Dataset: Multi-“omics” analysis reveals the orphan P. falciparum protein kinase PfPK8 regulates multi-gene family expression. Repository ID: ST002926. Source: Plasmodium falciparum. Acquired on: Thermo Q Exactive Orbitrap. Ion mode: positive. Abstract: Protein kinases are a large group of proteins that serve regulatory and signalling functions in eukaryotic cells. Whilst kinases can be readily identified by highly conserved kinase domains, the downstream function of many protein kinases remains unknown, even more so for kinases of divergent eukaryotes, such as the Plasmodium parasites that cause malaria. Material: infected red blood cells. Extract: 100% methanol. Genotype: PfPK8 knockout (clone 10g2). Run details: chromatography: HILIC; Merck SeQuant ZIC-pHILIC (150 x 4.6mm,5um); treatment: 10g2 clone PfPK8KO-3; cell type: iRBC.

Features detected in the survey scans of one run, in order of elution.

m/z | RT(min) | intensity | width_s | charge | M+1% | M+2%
745.556 | 14.63 | 2.4e5 | 16 | - | - | -
284.127 | 14.63 | 2.0e5 | 8 | - | - | -
131.129 | 14.63 | 1.5e5 | 23 | - | - | -
203.052 | 14.65 | 6.3e5 | 8 | - | - | -
178.059 | 14.65 | 2.3e5 | 7 | - | - | -
156.129 | 14.65 | 2.1e5 | 6 | - | - | -
98.984 | 14.65 | 1.6e5 | 5 | - | - | -
313.248 | 14.65 | 1.4e5 | 12 | - | - | -
111.075 | 14.65 | 1.4e5 | 7 | - | - | -
195.080 | 14.68 | 1.1e6 | 10 | - | - | -
419.177 | 14.68 | 8.2e5 | 11 | 1 | 19 | -
350.149 | 14.68 | 5.8e5 | 9 | - | - | -
498.256 | 14.68 | 5.6e5 | 10 | 1 | 27 | -
195.003 | 14.68 | 3.6e5 | 9 | - | - | -
262.068 | 14.68 | 2.8e5 | 6 | - | - | -
277.731 | 14.68 | 2.1e5 | 4 | - | - | -
441.159 | 14.68 | 1.9e5 | 8 | - | - | -
489.115 | 14.68 | 1.9e5 | 13 | - | - | -
311.146 | 14.68 | 1.8e5 | 10 | - | - | -
302.565 | 14.68 | 1.7e5 | 5 | - | - | -
630.070 | 14.68 | 1.6e5 | 6 | - | - | -
333.177 | 14.68 | 1.6e5 | 8 | - | - | -
90.060 | 14.68 | 1.3e5 | 8 | - | - | -
230.096 | 14.70 | 1.2e6 | 10 | - | - | -
306.058 | 14.70 | 1.2e6 | 9 | - | - | -
274.103 | 14.70 | 1.0e6 | 10 | - | - | -
157.074 | 14.70 | 9.2e5 | 10 | - | - | -
129.066 | 14.70 | 4.8e5 | 10 | - | - | -
199.101 | 14.70 | 3.5e5 | 14 | - | - | -
116.034 | 14.71 | 1.0e6 | 9 | - | - | -
741.126 | 14.71 | 7.0e5 | 8 | - | - | -
474.220 | 14.71 | 6.8e5 | 10 | - | - | -
349.264 | 14.71 | 3.4e5 | 18 | - | - | -
230.139 | 14.71 | 2.3e5 | 13 | - | - | -
412.303 | 14.71 | 2.2e5 | 7 | - | - | -
88.039 | 14.73 | 5.7e5 | 9 | - | - | -
378.069 | 14.73 | 4.6e5 | 8 | - | - | -
609.091 | 14.73 | 4.1e5 | 11 | - | - | -
86.096 | 14.73 | 4.1e5 | 4 | - | - | -
357.282 | 14.73 | 3.6e5 | 48 | - | - | -
